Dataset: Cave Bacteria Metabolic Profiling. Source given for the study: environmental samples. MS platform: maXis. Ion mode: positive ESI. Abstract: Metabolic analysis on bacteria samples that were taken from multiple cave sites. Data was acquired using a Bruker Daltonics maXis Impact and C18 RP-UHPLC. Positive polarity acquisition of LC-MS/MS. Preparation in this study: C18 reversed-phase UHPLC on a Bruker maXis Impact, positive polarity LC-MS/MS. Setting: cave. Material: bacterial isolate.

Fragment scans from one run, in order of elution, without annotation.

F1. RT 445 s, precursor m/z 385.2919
117.0655=14,119.0872=14
132.0879=12,146.1150=15
174.1030=12,176.1126=13
190.0204=12,197.1278=12
249.1037=16,285.0613=19
297.1686=12,310.2763=13
320.2541=14,339.2203=19
345.2326=12,359.2406=17
361.2591=12,385.2916=100

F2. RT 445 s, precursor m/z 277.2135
85.0209=5,121.0300=19
122.9247=5,140.9828=6
147.1283=5,149.0242=100
150.0252=11,163.0289=5
167.0388=7,190.1081=5
201.0516=7,219.1072=6
220.9788=6,230.1569=5
232.1048=6,234.1686=6
237.1193=5,267.1093=5

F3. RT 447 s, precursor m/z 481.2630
94.0195=8,116.0676=7
130.0827=7,141.0725=7
153.0605=7,166.0927=7
169.0984=7,172.0936=19
173.1392=7,184.0588=8
195.1069=7,254.0967=16
287.2348=7,319.1843=8
437.1296=10,453.7931=7
462.3571=7,481.2618=100

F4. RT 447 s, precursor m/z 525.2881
88.8724=6,95.0865=7
133.1066=6,146.0574=4
150.0944=4,158.0810=5
172.0978=6,187.1189=6
197.0609=5,209.0670=5
235.1004=5,254.0938=5
301.1414=11,306.2249=5
323.2564=5,366.9982=5
523.2775=12,525.2884=100

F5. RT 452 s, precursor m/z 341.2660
95.0856=4,105.0333=4
113.0611=5,123.0800=5
126.0138=4,140.9939=4
156.9806=4,158.0884=4
158.8967=4,164.0367=4
173.1286=4,177.0847=4
178.0860=4,297.1582=4
301.1473=4,314.1435=4
334.2557=4,341.2655=100

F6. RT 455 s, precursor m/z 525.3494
81.0756=3,117.0869=5
172.0979=5,282.1588=2
283.2685=2,301.1416=3
301.2154=2,306.8650=2
307.2307=2,321.2507=2
327.2282=5,358.0471=2
389.2506=3,445.2670=3
447.2964=3,522.3478=3
523.2800=3,525.3493=100

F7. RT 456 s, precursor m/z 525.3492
99.0799=4,113.0908=3
177.1112=3,208.1425=3
209.0268=3,249.1120=4
249.1351=3,254.1047=7
286.9607=3,293.2172=3
307.1856=3,315.1909=4
320.1012=4,362.3065=3
389.2523=9,520.3348=5
522.3463=9,525.3502=100

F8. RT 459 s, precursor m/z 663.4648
86.0615=7,105.0293=5
177.0530=6,247.1280=6
301.1155=6,302.2583=5
310.6689=6,312.9540=5
327.1097=6,349.2297=5
349.2576=6,357.1978=5
365.2029=5,367.2495=5
385.1753=5,397.0800=5
525.3437=5,663.4657=100

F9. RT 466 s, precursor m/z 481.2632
110.1029=7,126.9777=9
158.0987=8,171.1208=7
173.0113=7,177.1120=19
184.8906=14,186.1198=7
240.0879=7,249.2014=7
254.1001=11,283.1419=7
283.1707=9,283.1964=7
373.8044=7,478.3293=7
479.2588=8,481.2634=100

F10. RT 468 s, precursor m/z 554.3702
131.0895=3,137.0853=3
159.1202=3,163.0407=3
184.8869=4,189.9304=3
231.0193=3,234.1490=4
237.1596=5,264.1561=3
290.1422=4,308.1499=3
349.2709=3,389.2471=3
440.2321=5,469.3370=6
524.2427=3,554.3729=100

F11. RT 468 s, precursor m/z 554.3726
111.1147=3,118.0614=3
124.0825=3,175.1358=3
183.1218=3,235.1313=3
248.1357=3,249.1042=3
259.1264=3,301.1457=3
313.1937=4,330.9865=3
337.0972=3,340.1809=3
388.2419=4,447.2859=3
529.3665=7,554.3711=100

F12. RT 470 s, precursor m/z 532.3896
87.0422=41,99.0795=37
108.0827=38,115.0749=90
172.0966=100,175.1344=54
200.0921=39,212.0846=38
249.1387=40,255.1770=39
256.1083=41,315.0504=39
341.2099=50,367.2670=51
395.2174=39,424.2393=42
424.3294=42,532.3863=69

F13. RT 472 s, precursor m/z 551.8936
122.0668=49,158.0824=63
172.0981=74,216.1333=48
235.0093=50,308.1693=60
313.1967=83,321.1944=50
331.2052=62,339.2114=60
389.2519=95,390.2509=68
439.2731=58,447.2925=81
481.2701=100,482.2632=50
537.2064=50,549.3126=62

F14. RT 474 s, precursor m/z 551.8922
57.0610=64,108.0888=76
117.0896=100,136.9153=63
171.0089=65,172.0987=82
206.9371=83,240.0853=98
244.1716=72,251.0875=77
290.1552=72,301.1468=68
325.2790=68,447.2885=100
448.2975=86,491.0857=62
549.3342=76,550.3453=66

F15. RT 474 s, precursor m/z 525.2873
111.0853=6,171.1129=6
173.0242=6,184.8870=10
202.0562=7,220.0668=6
241.0692=5,244.0846=5
249.1102=7,275.1183=6
301.1364=9,302.1376=6
329.2107=6,336.1741=5
486.3091=6,523.3209=12
523.3667=6,525.2869=100

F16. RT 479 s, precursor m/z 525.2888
87.0547=8,107.9691=8
187.1191=7,229.0656=7
241.0909=6,255.1928=6
276.9779=6,313.1760=7
329.0148=6,356.1772=7
379.2198=6,425.2059=7
439.2148=6,477.8339=6
486.2437=7,523.3450=6
523.4774=6,525.2879=100

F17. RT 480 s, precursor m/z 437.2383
63.9435=10,133.1021=9
135.0769=7,175.1466=8
178.0545=7,184.8846=10
184.9825=8,192.0042=7
210.0773=8,211.1042=7
261.0016=8,298.1155=8
299.1908=7,315.2125=7
361.2332=7,372.9977=7
421.2391=7,437.2344=100

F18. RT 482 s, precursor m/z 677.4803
207.2091=6,223.1298=5
236.8384=5,259.1201=5
294.1649=6,299.2581=11
300.2579=5,313.2888=5
327.2183=5,365.1354=6
377.1906=5,437.0349=5
449.1649=5,458.2256=5
488.9787=6,675.4381=7
675.7823=5,677.4819=100

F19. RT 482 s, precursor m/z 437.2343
87.0474=6,91.0519=6
97.0682=6,98.9871=6
120.0853=6,136.0725=6
173.1317=6,181.0378=7
184.8855=6,185.1161=9
217.0433=6,232.1780=6
249.1890=7,263.1643=6
318.1134=6,318.9897=6
357.2024=7,437.2372=100

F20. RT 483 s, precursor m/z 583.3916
172.1018=3,184.8908=2
186.1172=3,207.1491=2
226.1030=2,231.1161=2
260.1451=2,268.1233=2
276.1352=2,305.2419=2
306.1907=3,331.2099=4
356.1512=2,371.2361=2
372.2461=3,389.2482=2
447.2964=3,583.3922=100

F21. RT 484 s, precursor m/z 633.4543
76.9555=3,135.1211=3
147.1147=3,153.1641=3
158.0889=3,185.1684=4
186.1121=3,187.1492=3
200.8605=4,212.0963=4
226.9886=3,227.1683=3
343.2235=3,415.8148=4
437.1970=3,617.1892=3
631.4636=4,633.4564=100

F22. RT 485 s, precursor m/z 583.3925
87.0455=2,133.0861=2
175.0778=2,177.1167=2
184.8875=2,202.1047=2
233.1846=2,254.1046=2
371.2390=4,389.2591=4
447.3001=3,505.3436=3
506.3228=2,563.3802=2
564.3757=2,573.8301=2
580.3690=2,583.3929=100

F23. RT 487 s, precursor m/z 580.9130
117.0933=35,170.8349=33
184.8862=47,186.1148=50
211.0987=50,232.9690=33
233.1812=60,290.1726=44
301.1461=39,319.2948=36
324.1508=34,331.2060=33
371.2286=40,389.2538=77
445.2739=35,505.3341=100
506.3324=34,579.3516=61

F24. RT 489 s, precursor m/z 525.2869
149.0587=6,158.0162=8
172.0917=6,186.1115=11
228.0377=6,243.8270=7
245.1075=8,249.1071=8
254.0995=7,254.1427=8
280.9518=7,297.1278=6
301.1428=13,327.2130=6
373.2375=7,374.2079=8
465.2470=7,525.2877=100

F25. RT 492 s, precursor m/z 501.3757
121.0653=6,130.0831=8
147.0828=6,172.0919=6
174.0981=5,184.8909=6
193.0496=6,195.1016=6
211.0679=10,217.1310=6
223.0584=6,238.9999=6
302.1483=6,371.6785=6
390.3637=6,391.1693=5
499.2949=8,501.3753=100

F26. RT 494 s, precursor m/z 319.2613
102.0904=16,107.0376=14
137.0993=13,145.1031=15
161.0846=13,174.8859=16
175.1436=13,197.9735=20
201.0239=13,215.0383=19
230.0235=15,235.2077=14
243.1759=16,248.0157=28
260.0098=51,278.0232=75
290.0211=35,308.0328=100

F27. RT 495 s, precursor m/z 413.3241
157.1306=10,161.1326=18
166.0905=10,168.0741=12
186.1172=10,206.9918=10
213.8136=10,217.1077=16
220.0996=11,247.2411=10
313.2631=11,325.1326=10
327.0857=14,330.1374=11
337.2069=10,343.6988=10
378.3574=12,413.3248=100

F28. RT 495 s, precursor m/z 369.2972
62.9445=11,109.1011=12
135.0842=9,154.9331=11
163.1169=11,168.0406=11
179.1385=9,182.9990=9
184.8849=10,199.0026=14
218.9775=9,237.0251=9
264.1036=9,286.9042=9
317.2065=9,327.2249=17
367.6581=10,369.2962=100

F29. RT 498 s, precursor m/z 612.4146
60.9544=3,101.0946=2
130.0855=2,184.8854=2
255.1532=3,261.1239=2
273.1999=2,279.1725=3
312.2096=2,327.1392=2
335.2569=2,389.2484=5
429.2039=3,447.2887=4
484.1293=2,505.3327=7
609.5089=2,612.4155=100

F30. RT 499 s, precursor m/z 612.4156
99.0821=2,102.0543=2
117.0929=2,184.8869=2
185.8842=2,233.1775=2
266.1396=2,301.1443=2
309.1740=2,389.2531=3
447.2910=4,448.3009=2
481.2909=2,493.1594=2
505.3390=2,506.3339=2
610.3346=2,612.4153=100

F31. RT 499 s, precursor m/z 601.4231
107.0475=37,117.0906=49
157.1203=42,163.1097=51
175.1371=28,267.1224=97
313.2008=56,323.1878=44
331.2132=43,389.2502=100
415.1766=55,429.2790=27
445.2832=29,447.2926=82
448.2949=45,505.3371=54
527.3087=30,563.3809=73

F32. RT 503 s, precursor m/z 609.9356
115.0763=89,132.0655=49
133.0780=52,158.0840=48
212.0588=55,258.1485=49
272.8355=49,309.0323=47
331.2149=53,357.2102=53
373.2634=48,389.2513=100
447.2938=65,448.2990=54
505.3382=96,563.3771=60
564.3768=49,605.2866=50

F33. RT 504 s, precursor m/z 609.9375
90.9744=68,123.1235=65
175.1317=66,201.0861=64
240.1448=67,376.3151=60
387.2444=60,389.2477=75
429.2990=59,440.2118=60
447.2877=79,447.7762=100
468.3747=66,525.2953=74
545.3975=60,546.4103=67
604.4707=62,607.4083=75

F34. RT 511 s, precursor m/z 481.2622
140.0714=5,145.1057=4
147.0855=5,150.1241=5
163.1109=12,164.1164=6
186.1148=4,190.1236=11
202.1051=4,208.1323=6
218.1167=6,236.1299=14
237.1282=5,250.8710=5
371.8018=4,401.0923=5
478.3253=4,481.2641=100

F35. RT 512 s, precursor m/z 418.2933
90.9783=10,102.0524=9
117.0724=9,144.0684=11
149.9733=14,171.1083=11
187.1495=9,243.0586=9
247.9641=9,261.7672=12
268.1706=9,306.1647=20
307.1766=19,373.3234=9
375.3097=10,377.4307=10
416.3021=9,418.2928=100

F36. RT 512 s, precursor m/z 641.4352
159.0303=3,164.9247=3
184.8911=3,231.2223=3
237.1173=3,268.8220=3
331.2260=3,349.1974=3
352.8023=3,389.2517=3
447.2984=4,463.2013=3
502.3979=3,505.3430=4
546.4851=3,551.5192=3
633.9247=3,641.4365=100

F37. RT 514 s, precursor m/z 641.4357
117.0918=2,122.0825=2
164.9221=2,255.1589=3
284.8133=2,313.1978=2
331.2097=3,334.2754=2
338.1755=2,389.2491=2
447.2958=5,504.3307=2
505.3324=2,523.4749=2
551.5024=3,621.4203=3
639.4167=2,641.4357=100

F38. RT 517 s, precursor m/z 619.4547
87.0439=10,101.0948=10
269.9380=15,289.9424=18
290.9233=17,331.9550=16
351.9606=13,391.9765=10
393.9695=33,395.9772=12
413.9797=11,415.9770=12
455.9913=17,475.9934=28
477.9902=37,540.0079=100
541.0063=13,558.0205=29

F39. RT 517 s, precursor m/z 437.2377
59.8961=6,107.0913=7
127.1058=7,141.9978=5
158.0825=5,173.0850=8
184.8887=10,203.1097=6
203.9718=6,220.0028=6
225.1898=7,283.2031=6
298.0376=5,345.4264=5
392.3074=7,435.2675=5
435.3167=9,437.2381=100

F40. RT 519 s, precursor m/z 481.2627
53.0614=7,84.0872=6
95.0810=5,110.0760=6
172.1041=5,248.9039=5
254.2448=5,255.1013=7
270.2807=5,305.1590=6
341.2823=7,367.2890=8
373.2713=6,433.3491=5
435.2721=5,479.2990=8
479.3541=6,481.2628=100

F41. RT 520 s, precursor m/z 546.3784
160.1023=4,199.1094=7
207.0653=5,258.1469=5
276.1620=5,290.2237=5
304.1180=4,322.1235=11
322.1621=8,377.1995=6
392.2454=5,416.2357=9
434.2539=29,435.2589=18
501.4313=7,503.3583=5
543.3942=5,546.3792=100

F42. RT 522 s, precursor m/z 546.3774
147.0806=17,149.1359=9
172.1017=10,186.1133=17
205.0490=9,225.0813=9
250.1787=10,276.1706=11
322.1240=20,387.2171=9
421.2523=9,434.2484=43
436.1798=12,481.2618=20
489.3293=13,544.3588=17
544.3895=17,546.3797=100

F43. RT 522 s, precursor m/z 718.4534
195.0035=23,260.1689=6
370.2664=7,434.1745=8
486.2877=6,523.4636=7
524.4869=6,546.3104=10
547.2997=8,598.4080=6
606.3213=12,611.2339=6
658.4265=18,659.4389=12
715.4558=14,716.4489=7
716.4579=10,718.4499=100

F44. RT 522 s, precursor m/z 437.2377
87.0427=13,125.0945=10
126.9667=7,153.0200=7
158.9956=12,174.9913=10
184.8855=14,249.1081=8
255.1139=7,280.0038=7
300.0964=7,319.2813=7
323.1466=8,389.3049=8
392.2912=7,435.2663=11
435.3044=9,437.2376=100

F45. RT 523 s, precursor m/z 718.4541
96.0858=7,184.8903=8
195.0034=34,230.1595=7
254.1066=7,334.1662=6
374.1566=9,486.2787=14
523.4714=8,524.4741=6
546.3047=26,547.3078=8
606.3255=12,658.4252=27
659.4415=8,715.4544=8
716.4548=12,718.4504=100

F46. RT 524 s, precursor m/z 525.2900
64.9090=5,121.0699=6
140.0637=6,152.0839=6
181.0568=6,184.8857=9
186.1148=11,192.1409=8
197.1565=6,214.1105=5
264.1254=6,300.2929=6
483.4219=7,522.5999=6
523.3218=22,523.4747=7
523.6003=11,525.2902=100

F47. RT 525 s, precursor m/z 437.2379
90.9726=8,109.1022=6
140.9942=6,157.9793=6
158.9989=7,159.0504=7
163.0716=7,184.8929=15
192.0269=6,199.0284=6
237.1154=6,270.3169=7
281.0895=6,390.1489=6
391.2884=6,429.5179=8
435.2898=14,437.2375=100

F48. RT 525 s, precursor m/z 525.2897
95.0877=6,109.0316=6
111.0816=6,157.0961=5
162.9092=7,197.0813=6
199.1069=5,221.0478=6
222.0893=6,264.1313=8
301.2169=6,377.1375=6
411.1982=9,522.6058=8
523.2724=14,523.3289=22
523.4738=8,525.2910=100

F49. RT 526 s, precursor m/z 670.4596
112.1401=2,127.1171=3
172.0954=4,175.1329=3
184.8900=3,186.1260=5
206.1440=3,229.1809=2
316.1852=3,343.1995=5
361.2142=4,362.2140=3
389.2490=4,447.2905=3
505.3345=3,564.3850=4
667.4061=3,670.4574=100

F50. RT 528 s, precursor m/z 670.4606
117.0951=2,175.1318=2
186.1289=2,313.2023=2
331.2177=2,343.1983=3
361.2158=2,389.1844=2
421.2549=2,422.2724=2
447.2922=6,448.2964=2
505.3400=2,563.3826=3
622.4185=2,668.4113=2
668.4947=2,670.4579=100

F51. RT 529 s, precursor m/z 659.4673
117.0916=36,157.1255=24
175.1340=40,313.2013=35
331.2122=37,389.2516=87
445.2893=31,447.2979=100
448.2961=31,487.3177=22
503.3248=36,505.3342=88
519.2640=54,520.2679=25
563.3787=52,619.4055=21
621.4182=56,622.4241=21

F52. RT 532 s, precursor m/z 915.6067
145.0511=3,207.0127=2
369.2738=2,370.2676=3
387.3044=2,443.7739=2
451.1534=2,497.2840=2
575.3098=2,670.4744=2
753.5558=3,754.5468=2
754.5566=2,754.5778=2
872.5831=2,913.3444=2
913.5657=5,915.6065=100

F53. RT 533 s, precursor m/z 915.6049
97.0294=3,268.1221=3
368.8380=2,389.3409=2
505.3435=2,518.3718=2
533.1848=3,537.4930=4
537.6280=2,572.3948=2
602.6115=2,628.0685=3
753.5457=5,790.8135=2
796.5311=2,912.5645=3
913.5852=3,915.6071=100

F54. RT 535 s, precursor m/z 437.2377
109.0982=6,121.1051=6
129.0767=6,133.0985=6
144.9336=7,151.1473=6
158.0794=6,195.8750=6
197.2155=7,295.1930=6
321.2741=6,354.1956=6
389.3155=7,419.3827=6
435.2328=8,435.2614=6
435.3145=7,437.2380=100

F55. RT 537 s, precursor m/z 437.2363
100.0740=7,125.0966=7
137.1646=8,145.1008=8
172.0950=9,177.0509=7
184.1028=6,184.8923=7
184.9209=9,202.9989=7
216.0489=7,221.1893=7
295.2572=6,356.2340=6
415.3572=6,435.2262=15
435.3050=8,437.2358=100

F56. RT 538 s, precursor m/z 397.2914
81.0725=13,91.0518=12
101.0624=11,107.0895=10
116.9730=11,131.0050=10
134.1083=10,153.0973=9
156.9757=10,157.0206=9
159.0847=11,184.8914=12
185.0078=13,359.3707=10
381.3240=11,395.2284=11
395.3449=12,397.2927=100

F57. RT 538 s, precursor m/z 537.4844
95.0850=26,97.0642=19
109.0990=20,111.1355=20
183.1053=20,184.8808=20
211.0606=29,213.0794=37
236.1285=30,237.1136=18
241.1430=24,250.1451=19
341.1928=21,477.3118=22
497.2759=100,498.2816=37
535.3251=36,537.4874=45

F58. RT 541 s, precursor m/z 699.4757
95.0825=3,117.0925=3
195.0018=3,254.1011=4
259.0235=3,354.3223=3
389.2507=9,445.9257=3
447.2880=4,448.2914=3
504.2954=3,505.3319=4
540.0010=3,564.2880=3
586.4875=3,682.4837=3
694.5427=3,699.4756=100

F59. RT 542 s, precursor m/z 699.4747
162.9101=2,186.1293=2
195.0026=3,233.1872=2
299.2697=2,361.3045=2
365.2447=2,382.0736=2
389.2556=3,447.2884=5
487.3131=2,505.3348=2
515.6976=2,524.4768=2
531.3174=2,558.1663=2
563.3698=2,699.4747=100

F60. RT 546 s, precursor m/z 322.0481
119.0893=13,140.0519=10
179.1193=10,184.8917=15
189.1636=10,198.9628=10
215.9878=11,227.9800=29
230.9822=11,245.9949=27
248.0072=31,260.0107=100
278.0221=84,279.0274=11
290.0211=53,308.0291=92
309.0322=12,322.0464=46
